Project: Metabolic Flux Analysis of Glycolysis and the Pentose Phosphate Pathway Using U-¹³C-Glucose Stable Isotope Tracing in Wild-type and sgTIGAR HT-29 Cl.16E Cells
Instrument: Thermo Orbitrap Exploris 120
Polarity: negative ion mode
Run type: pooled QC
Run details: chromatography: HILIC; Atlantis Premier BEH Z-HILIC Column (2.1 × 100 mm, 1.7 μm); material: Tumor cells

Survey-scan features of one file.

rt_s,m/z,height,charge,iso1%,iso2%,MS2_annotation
4,232.975,1.2e6,1,7,-,
5,187.861,5.8e5,1,3,65,
5,214.880,3.0e5,-,-,-,
5,162.839,3.0e5,-,-,-,
5,186.898,3.9e5,1,3,33,
5,160.842,3.2e5,-,-,-,
21,243.899,5.6e5,-,-,-,
21,242.176,5.3e5,1,15,-,
21,165.041,4.9e5,-,-,-,
21,374.245,1.2e7,1,23,3,
21,388.155,7.3e6,1,26,4,C24H22NO4-
21,343.170,2.8e6,1,28,4,C24H23O2-
21,205.160,1.8e6,1,15,-,
21,301.166,1.1e6,1,15,7,
21,297.047,4.3e5,-,-,-,
21,373.045,3.2e5,1,28,-,
21,389.291,2.8e5,1,26,-,
22,250.145,1.1e6,1,14,-,
22,233.155,8.9e5,1,17,-,
22,321.207,8.0e5,1,23,-,C19H29O4-
22,221.155,6.0e5,1,16,-,
22,359.165,3.2e5,1,29,-,
22,339.200,7.7e6,1,19,3,
22,365.267,2.3e6,1,23,-,
22,309.280,9.2e5,1,23,-,
22,211.134,7.1e5,1,15,-,
22,337.311,5.1e5,1,21,-,
22,297.280,3.7e5,1,20,-,
22,368.243,3.0e5,1,20,-,
22,381.230,2.9e5,-,-,-,
22,283.264,5.4e7,1,20,2,
22,325.184,1.2e7,1,19,4,
22,223.028,3.7e6,-,-,-,
22,363.251,1.7e6,1,22,-,
22,293.179,1.5e6,1,18,-,
22,239.060,1.1e6,-,-,-,
22,224.027,5.2e5,1,14,-,
22,225.025,4.3e5,-,-,-,
22,284.259,3.2e5,1,22,-,
22,295.264,3.1e5,1,19,-,
22,318.980,3.0e5,-,-,-,
22,353.199,2.8e5,1,29,-,
22,366.226,2.6e5,-,-,-,
22,368.976,2.5e5,-,-,-,
23,281.249,4.7e7,1,20,1,
23,327.233,3.5e6,-,-,-,
23,329.249,2.1e6,1,22,-,
23,305.249,2.1e6,1,25,-,
23,347.203,6.9e5,1,23,-,
23,295.295,6.7e5,1,34,-,
23,309.174,6.4e5,1,14,-,
23,299.309,6.2e5,-,-,-,
23,289.087,5.3e5,1,22,-,
23,307.264,3.1e5,1,31,-,
23,311.169,1.1e7,1,18,4,C17H27O3S-
23,265.148,8.2e6,1,13,4,
23,303.233,6.4e6,1,23,2,
23,337.236,3.2e6,1,20,3,
23,269.249,2.4e6,1,17,-,
23,155.027,1.6e6,1,9,32,
23,171.103,5.6e5,1,16,-,
23,187.097,4.1e5,-,-,-,
23,201.071,3.2e5,-,-,-,
23,170.061,3.1e5,-,-,-,
23,341.269,3.0e5,1,18,-,
24,255.233,1.2e8,1,18,2,
24,279.233,4.3e6,1,22,7,
24,301.217,3.5e6,1,20,-,
24,267.233,2.1e6,1,22,3,
24,202.079,1.6e6,1,9,-,
24,203.087,9.9e5,-,-,-,
24,297.302,8.7e5,1,16,-,
24,158.061,6.8e5,-,-,-,
24,184.984,6.1e5,-,-,-,
24,267.273,4.7e5,1,21,-,
24,200.012,4.4e5,-,-,-,
24,193.087,3.0e5,-,-,-,
24,166.051,2.8e5,-,-,-,
24,293.289,2.8e5,-,-,-,
24,253.217,1.6e7,1,17,5,
24,241.217,4.1e6,1,17,2,
24,297.153,3.9e6,1,19,9,C16H25O3S-
24,249.150,1.3e6,1,17,-,
24,299.201,1.0e6,1,21,-,
24,267.264,8.6e5,1,14,-,
24,277.217,6.6e5,1,21,-,
24,269.280,6.5e5,1,18,-,
24,370.278,6.0e5,1,27,25,
24,271.287,5.8e5,-,-,-,
24,269.271,5.7e5,-,-,-,
24,321.220,5.4e5,1,15,31,
24,277.145,4.6e5,-,-,-,
24,251.202,3.4e5,-,-,-,
24,356.263,1.1e6,1,28,-,
24,357.150,8.0e5,1,29,-,
24,165.041,7.9e5,-,-,-,
24,354.247,7.7e5,1,22,-,
24,239.202,5.4e5,1,14,-,
24,299.026,5.4e5,1,19,-,
24,309.205,4.1e5,1,17,-,
